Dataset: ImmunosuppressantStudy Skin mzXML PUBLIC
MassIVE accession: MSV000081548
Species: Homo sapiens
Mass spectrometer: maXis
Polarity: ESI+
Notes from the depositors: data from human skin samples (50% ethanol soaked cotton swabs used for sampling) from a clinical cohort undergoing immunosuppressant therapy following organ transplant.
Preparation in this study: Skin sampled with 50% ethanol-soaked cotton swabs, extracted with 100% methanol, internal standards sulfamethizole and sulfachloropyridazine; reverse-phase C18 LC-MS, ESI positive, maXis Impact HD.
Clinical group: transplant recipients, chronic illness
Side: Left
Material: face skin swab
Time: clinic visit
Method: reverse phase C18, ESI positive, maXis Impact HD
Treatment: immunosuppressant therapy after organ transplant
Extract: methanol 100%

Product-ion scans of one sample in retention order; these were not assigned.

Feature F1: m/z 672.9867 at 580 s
[199.1701,100], [200.1738,22], [283.2621,19], [671.4848,14], [255.2326,12], [307.2622,10],
[377.2160,9], [333.1686,9], [669.9209,9], [319.1836,8], [311.2953,8], [89.0582,7],
[117.0904,7], [361.2374,7]

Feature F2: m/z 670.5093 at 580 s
[199.1688,100], [255.2310,34], [200.1725,24], [667.4514,13], [667.7816,12], [307.2628,11],
[133.0862,10], [670.5003,10], [668.1288,10], [333.1857,9], [383.2198,9], [668.5091,9],
[256.2374,9], [310.2729,8]

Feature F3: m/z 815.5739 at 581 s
[815.5727,100], [173.1537,13], [231.1953,5], [371.2407,5], [117.0915,5], [115.1113,5],
[311.2184,5], [813.5963,4], [487.3247,4], [185.1342,4], [429.2789,4], [243.1786,3],
[369.2616,3], [174.1569,3]

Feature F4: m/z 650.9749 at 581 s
[199.1702,100], [200.1746,22], [177.1143,7], [117.0918,6], [377.2126,4], [333.1889,4],
[648.5185,4]

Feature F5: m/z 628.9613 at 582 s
[199.1697,100], [200.1725,15], [561.4536,8], [377.2148,7], [315.1554,4]

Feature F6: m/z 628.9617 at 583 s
[199.1700,100], [200.1732,18], [561.4491,6], [333.1879,5]

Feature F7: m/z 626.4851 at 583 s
[199.1695,100], [200.1715,14], [623.4739,11], [622.9720,10], [133.0858,9], [623.9772,7],
[177.1152,6], [561.4481,6], [623.0309,5], [201.1745,5], [255.2306,4], [89.0477,4]

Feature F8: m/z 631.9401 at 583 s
[199.1699,100], [631.9402,42], [283.2638,28], [561.4464,18], [255.2362,18], [284.2658,15],
[200.1764,12], [241.2136,11], [269.2474,11], [629.4576,9], [347.2225,9], [233.0766,7],
[285.2717,7], [155.1490,6]

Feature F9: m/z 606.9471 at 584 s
[199.1695,100], [200.1729,13], [333.1895,8]

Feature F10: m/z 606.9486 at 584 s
[199.1698,100], [200.1729,25], [333.1915,6], [201.1818,5], [131.0715,5], [133.0856,4]

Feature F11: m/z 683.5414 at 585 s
[683.5423,100], [681.4827,11], [681.9897,9], [255.2320,7], [284.2681,7], [621.4260,6],
[505.3306,6], [680.5120,5], [117.0922,5], [447.2886,5], [183.1373,5], [241.2165,5],
[115.0758,5], [283.2594,5]

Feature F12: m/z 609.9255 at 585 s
[199.1703,100], [609.9269,55], [607.4859,32], [200.1735,30], [283.2623,25], [255.2324,16],
[331.2253,12], [419.2219,10], [606.5200,9], [501.3304,9], [441.2758,8], [327.1948,8],
[227.2023,8], [281.2515,8]

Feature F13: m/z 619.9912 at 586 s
[540.0090,100], [393.9718,34], [617.5037,29], [455.9807,28], [247.9305,21], [287.9485,21],
[558.0173,21], [616.9265,21], [351.9598,19], [415.9860,19], [477.9878,19], [111.0848,18],
[291.9373,17], [333.2163,16]

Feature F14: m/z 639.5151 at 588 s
[639.5170,100], [637.4571,4], [637.9573,4], [637.5317,4], [255.2343,4], [283.2622,3],
[256.2341,3], [225.1856,2], [309.2772,2], [257.2393,2], [311.3004,2], [569.3508,2],
[323.0258,1], [227.1993,1]

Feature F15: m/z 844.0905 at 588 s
[844.0908,100], [173.1534,16], [371.2392,10], [174.1586,8], [255.2313,7], [841.5992,6],
[231.1978,6], [115.1106,5], [289.2382,5], [256.2358,4], [387.2779,4], [503.3669,4],
[842.2448,4], [842.5883,4]

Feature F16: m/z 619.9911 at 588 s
[540.0042,100], [477.9944,59], [393.9743,41], [371.2409,39], [617.4366,38], [253.2192,38],
[351.9594,33], [558.0246,30], [617.4767,30], [415.9747,27], [347.2265,23], [225.1845,22],
[281.2528,22], [478.9731,22]

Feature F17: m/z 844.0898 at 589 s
[844.0906,100], [255.2327,14], [173.1544,13], [231.1963,6], [487.3214,5], [429.2817,5],
[115.1107,4], [841.6225,4], [214.1561,4], [841.0997,4], [371.2409,3], [256.2418,3],
[117.0910,3], [543.3817,3]

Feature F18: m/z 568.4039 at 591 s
[429.2892,100], [286.2343,83], [565.4097,83], [173.1521,75], [135.0832,69], [331.2126,69],
[561.7405,69], [283.2804,68], [369.2765,68], [487.3189,62], [566.4720,62], [511.1614,60],
[543.3880,58], [566.3992,58]

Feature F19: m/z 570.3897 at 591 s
[570.3905,100], [342.3146,15], [543.3859,11], [255.2267,11], [155.1485,10], [266.1161,10],
[311.2242,9], [133.1046,9], [115.0573,9], [173.1558,9], [485.3455,9], [553.3939,9],
[515.3566,9], [139.1171,8]

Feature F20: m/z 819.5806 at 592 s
[255.2315,100], [256.2340,17], [227.1982,7], [819.5791,7], [333.1875,6], [89.0599,6],
[257.2378,5], [177.1135,5], [683.3832,4], [228.2016,4], [283.2626,4], [816.5962,4]

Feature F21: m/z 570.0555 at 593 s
[570.0551,100], [227.2025,19], [383.3106,10], [311.2167,10], [564.3575,9], [412.3605,9],
[231.1957,8], [173.1543,8], [566.8392,8], [171.1368,7], [231.0655,7], [281.1761,7],
[371.2412,7], [408.7935,7]

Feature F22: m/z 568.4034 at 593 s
[173.1512,100], [282.2821,61], [383.3116,60], [231.2005,50], [155.1415,46], [255.2362,44],
[387.2657,41], [212.1037,38], [197.1159,37], [566.4803,35], [330.9984,33], [524.8672,33],
[227.2040,31], [125.0708,30]

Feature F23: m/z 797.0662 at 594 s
[255.2326,100], [256.2341,28], [283.2615,17], [133.0838,13], [269.2466,9], [485.3457,7],
[227.1989,6], [377.2097,6], [793.4916,5], [299.2574,5], [89.0617,5], [333.1884,5],
[322.2354,5], [794.5127,5]

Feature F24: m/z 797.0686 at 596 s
[255.2318,100], [227.2006,37], [256.2373,13], [283.2623,11], [89.0600,11], [289.1722,11],
[228.2066,11], [333.1890,11], [793.6048,9], [794.5946,9], [793.4828,8], [269.2404,8],
[284.2707,8], [577.4312,7]

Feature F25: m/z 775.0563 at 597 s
[255.2328,100], [256.2349,38], [226.9541,26], [604.1271,15], [731.7328,14], [764.4169,14],
[317.8785,13], [283.2576,12], [738.5199,12], [333.1872,11], [453.8463,11], [559.3788,11],
[675.8851,11], [378.2162,10]

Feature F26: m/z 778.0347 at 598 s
[778.0339,100], [255.2322,66], [158.9644,41], [226.9531,33], [362.9213,21], [463.2588,21],
[240.1194,20], [144.0784,18], [766.4279,18], [258.2359,18], [385.2148,18], [524.1101,18],
[765.9593,17], [383.2054,17]
